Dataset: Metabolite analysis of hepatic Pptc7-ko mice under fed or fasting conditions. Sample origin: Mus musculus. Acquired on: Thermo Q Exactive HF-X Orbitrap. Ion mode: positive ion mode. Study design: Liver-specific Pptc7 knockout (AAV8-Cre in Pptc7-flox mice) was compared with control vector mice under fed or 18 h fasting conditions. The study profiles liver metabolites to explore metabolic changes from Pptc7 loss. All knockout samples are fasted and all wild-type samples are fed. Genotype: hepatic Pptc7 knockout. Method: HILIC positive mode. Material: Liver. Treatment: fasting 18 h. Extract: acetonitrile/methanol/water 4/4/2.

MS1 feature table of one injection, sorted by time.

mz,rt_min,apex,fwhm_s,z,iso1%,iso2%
585.3739,2.56,3.9e5,23,1,41,-
79.9902,2.57,3.4e6,39,-,-,-
104.9926,2.57,3.3e6,39,-,-,-
120.9663,2.57,9.8e5,94,-,-,-
936.7185,2.57,4.9e5,8,-,-,-
293.1902,2.64,5.7e5,19,-,-,-
460.2685,2.64,5.5e5,30,-,-,-
356.3516,2.65,1.6e6,14,1,25,-
123.0553,2.70,3.0e6,44,-,-,-
119.0856,2.70,6.5e5,37,-,-,-
550.2654,2.72,4.9e5,23,1,30,-
798.5068,2.73,1.3e6,23,-,-,-
268.1803,2.76,1.4e6,10,-,-,-
358.3674,2.76,8.6e5,12,1,24,-
799.5108,2.76,6.5e5,15,-,-,-
709.5139,2.76,5.8e5,32,-,-,-
694.4948,2.76,5.6e5,28,1,45,-
205.1544,2.76,3.4e5,19,-,-,-
148.9819,2.78,4.8e5,24,-,-,-
240.1491,2.78,4.7e5,8,1,27,-
189.0730,2.80,1.3e6,21,-,-,-
708.5106,2.80,1.1e6,29,-,-,-
128.1069,2.81,7.6e5,77,-,-,-
107.9670,2.85,1.9e6,8,-,-,-
163.1227,2.87,1.2e6,42,-,-,-
127.0726,2.90,7.2e5,14,-,-,-
217.1365,2.90,3.8e5,23,-,-,-
536.2645,2.91,3.8e6,32,-,-,-
514.2827,2.91,3.3e6,29,1,29,4
496.2719,2.91,2.2e6,32,-,-,-
291.2719,2.91,5.4e5,16,-,-,-
552.2376,2.91,5.0e5,26,1,27,-
574.2200,2.91,4.8e5,27,1,38,-
485.5031,2.91,3.7e5,11,-,-,-
532.3125,2.92,6.8e5,23,-,-,-
136.9400,2.96,9.9e5,277,-,-,-
672.3026,2.96,3.5e5,19,-,-,-
218.1748,2.97,3.7e5,16,-,-,-
137.1498,2.98,9.5e5,10,-,-,-
136.9434,2.98,3.6e5,7,-,-,-
406.2019,3.01,8.8e5,10,1,31,-
478.3210,3.01,4.2e5,8,1,42,-
643.2239,3.01,3.3e5,35,-,-,-
531.3092,3.02,2.0e6,24,-,-,-
558.2464,3.02,2.0e6,25,1,26,-
650.3208,3.02,1.5e6,19,1,37,-
537.2680,3.02,1.2e6,26,-,-,-
497.2754,3.02,7.3e5,32,-,-,-
478.2614,3.02,5.8e5,32,-,-,-
374.3624,3.02,5.3e5,7,1,27,-
300.2892,3.02,4.6e5,18,-,-,-
95.0607,3.02,4.3e5,247,-,-,-
110.0350,3.02,3.8e5,29,-,-,-
316.1808,3.07,5.6e5,11,-,-,-
107.9670,3.09,2.0e6,16,-,-,-
74.0970,3.10,1.1e6,19,-,-,-
98.0716,3.10,5.0e5,4,-,-,-
124.0869,3.11,4.3e6,53,-,-,-
242.2837,3.12,1.5e6,8,1,20,-
173.0667,3.12,1.1e6,19,-,-,-
258.1082,3.12,4.0e5,17,-,-,-
112.0507,3.13,8.8e5,26,-,-,-
874.5628,3.13,5.7e5,15,-,-,-
176.9995,3.16,4.2e5,22,-,-,-
176.0048,3.16,3.4e5,23,-,-,-
272.2577,3.17,1.1e6,20,-,-,-
936.7186,3.17,7.9e5,11,-,-,-
154.0972,3.17,5.9e5,29,-,-,-
274.5686,3.17,5.4e5,9,-,-,-
136.6536,3.17,4.7e5,6,-,-,-
214.2525,3.17,4.2e5,16,-,-,-
139.0523,3.17,3.5e5,19,-,-,-
254.2475,3.17,3.3e5,17,-,-,-
154.0530,3.17,3.3e5,16,-,-,-
124.0869,3.18,4.1e6,5,-,-,-
346.3308,3.18,2.3e6,14,1,25,-
239.2477,3.18,1.6e6,8,1,17,-
800.4931,3.18,1.0e6,24,-,-,-
332.3150,3.18,5.8e5,14,1,33,-
875.5653,3.18,4.0e5,12,-,-,-
273.0836,3.19,1.8e6,19,1,15,-
104.9925,3.20,3.0e6,3,-,-,-
136.0480,3.20,2.5e6,6,-,-,-
295.0658,3.20,1.3e6,14,-,-,-
273.1651,3.20,6.3e5,5,-,-,-
937.7217,3.20,6.0e5,11,1,32,-
275.3894,3.20,5.6e5,5,-,-,-
214.2162,3.20,5.6e5,12,-,-,-
137.4394,3.20,4.8e5,6,-,-,-
446.3982,3.20,4.6e5,9,1,28,-
273.9755,3.20,3.4e5,12,-,-,-
138.0426,3.21,3.4e6,24,1,7,-
217.0815,3.21,1.3e6,23,-,-,-
256.2629,3.21,6.2e5,22,-,-,-
74.0970,3.22,1.2e6,10,-,-,-
181.0093,3.22,8.6e5,22,-,-,-
160.0248,3.22,4.9e5,23,-,-,-
250.1041,3.23,2.7e6,10,1,9,-
821.4728,3.23,1.3e6,23,1,52,17
241.1907,3.23,9.5e5,20,1,22,-
136.9431,3.24,4.1e5,8,-,-,-
799.4892,3.25,2.0e6,23,-,-,-
123.9407,3.25,1.7e6,52,-,-,-
652.3365,3.25,4.4e5,11,-,-,-
213.2321,3.30,9.2e5,9,1,15,-
260.2578,3.30,6.1e5,13,-,-,-
126.0775,3.30,4.9e5,19,-,-,-
132.9871,3.30,4.0e5,30,-,-,-
320.3060,3.31,4.9e5,14,-,-,-
113.9863,3.32,3.3e5,9,-,-,-
114.1454,3.33,5.7e5,7,-,-,-
114.0913,3.36,4.9e5,7,-,-,-
107.9670,3.37,2.2e6,11,-,-,-
230.0511,3.38,5.6e5,17,-,-,-
252.0331,3.38,3.3e5,17,-,-,-
333.3338,3.39,5.3e5,17,-,-,-
130.0862,3.40,2.0e6,14,1,8,-
177.0743,3.40,6.7e5,26,-,-,-
114.0913,3.41,5.0e5,4,-,-,-
137.0649,3.44,5.3e5,105,-,-,-
228.2319,3.44,4.0e5,18,1,26,-
489.3175,3.44,5.7e5,31,-,-,-
362.3258,3.44,5.2e5,20,1,24,-
529.2731,3.45,9.1e5,28,-,-,-
244.2266,3.45,4.1e5,16,-,-,-
329.2789,3.45,3.4e5,23,-,-,-
908.6872,3.45,3.3e5,12,1,64,-
115.0633,3.50,1.3e6,28,-,-,-
372.3465,3.51,7.9e5,20,1,21,-
377.1448,3.52,1.4e6,22,1,17,-
155.0925,3.52,7.6e5,26,-,-,-
152.0218,3.52,7.1e5,28,-,-,-
798.5066,3.52,6.6e5,32,-,-,-
399.1268,3.52,5.3e5,29,1,25,-
227.1247,3.54,3.1e6,24,1,9,-
528.2698,3.54,3.1e6,28,-,-,-
114.1452,3.58,4.9e5,8,-,-,-
550.4459,3.58,3.6e5,9,-,-,-
232.2267,3.59,4.0e5,16,-,-,-
142.0861,3.62,7.2e5,29,-,-,-
708.5107,3.63,8.4e5,25,1,47,-
286.3098,3.63,7.6e5,22,1,19,-
166.0721,3.64,2.9e6,27,-,-,-
359.2356,3.70,4.8e5,35,-,-,-
460.2684,3.70,3.5e5,20,1,33,-
152.0704,3.71,5.4e5,23,-,-,-
270.3149,3.71,3.9e5,26,-,-,-
799.5100,3.71,3.8e5,23,-,-,-
188.0736,3.71,3.6e5,46,-,-,-
123.9407,3.72,1.6e6,18,-,-,-
146.0996,3.72,9.3e5,28,-,-,-
258.2787,3.73,2.7e6,18,-,-,-
148.9931,3.73,2.3e6,240,-,-,-
131.1623,3.73,6.4e5,34,-,-,-
694.4945,3.73,4.6e5,20,1,50,-
277.9213,3.73,4.5e5,72,-,-,-
316.1749,3.74,3.8e5,16,-,-,-
275.0746,3.77,3.3e5,11,-,-,-
107.9670,3.79,2.3e6,33,-,-,-
190.0195,3.80,3.9e5,81,-,-,-
236.1175,3.80,3.6e5,11,-,-,-
208.9179,3.81,5.7e5,93,-,-,-
112.0871,3.82,1.7e6,39,-,-,-
153.0404,3.82,1.6e6,24,-,-,-
560.2620,3.82,1.0e6,65,-,-,-
212.3182,3.82,8.2e5,4,-,-,-
259.2819,3.82,4.5e5,17,-,-,-
94.0654,3.83,8.7e5,7,-,-,-
234.0767,3.83,5.1e5,94,-,-,-
141.9126,3.83,3.4e5,257,-,-,-
123.9407,3.84,1.6e6,5,-,-,-
293.8952,3.84,4.6e5,83,-,-,-
175.0224,3.84,4.3e5,24,-,-,-
197.0041,3.84,3.8e5,24,-,-,-
440.3724,3.84,3.5e5,8,1,32,-
216.0490,3.84,3.3e5,11,-,-,-
480.2771,3.85,2.7e6,43,1,27,-
242.2837,3.85,7.4e5,16,-,-,-
539.2835,3.85,6.9e5,30,-,-,-
631.1221,3.85,6.7e5,9,1,35,-
293.0738,3.85,6.4e5,15,-,-,-
212.8760,3.85,6.1e5,9,-,-,-
211.3638,3.85,5.8e5,11,-,-,-
192.9440,3.85,5.8e5,85,-,-,-
561.2652,3.85,3.3e5,43,-,-,-
201.1596,3.86,5.6e5,26,-,-,-
198.0430,3.86,3.4e5,29,-,-,-
226.0966,3.87,6.2e5,15,-,-,-
262.2371,3.88,3.1e6,19,1,17,-
538.2801,3.88,1.9e6,65,-,-,-
271.0919,3.88,1.7e6,18,-,-,-
587.3692,3.88,1.1e6,16,1,51,-
282.2785,3.88,6.2e5,26,-,-,-
194.0672,3.88,5.7e5,24,-,-,-
438.3575,3.88,5.6e5,11,1,26,-
147.0761,3.88,4.2e5,21,-,-,-
212.3189,3.89,1.4e6,3,-,-,-
626.3211,3.89,1.0e6,14,1,37,-
123.9407,3.90,1.6e6,163,-,-,-
94.0654,3.90,1.2e6,4,-,-,-
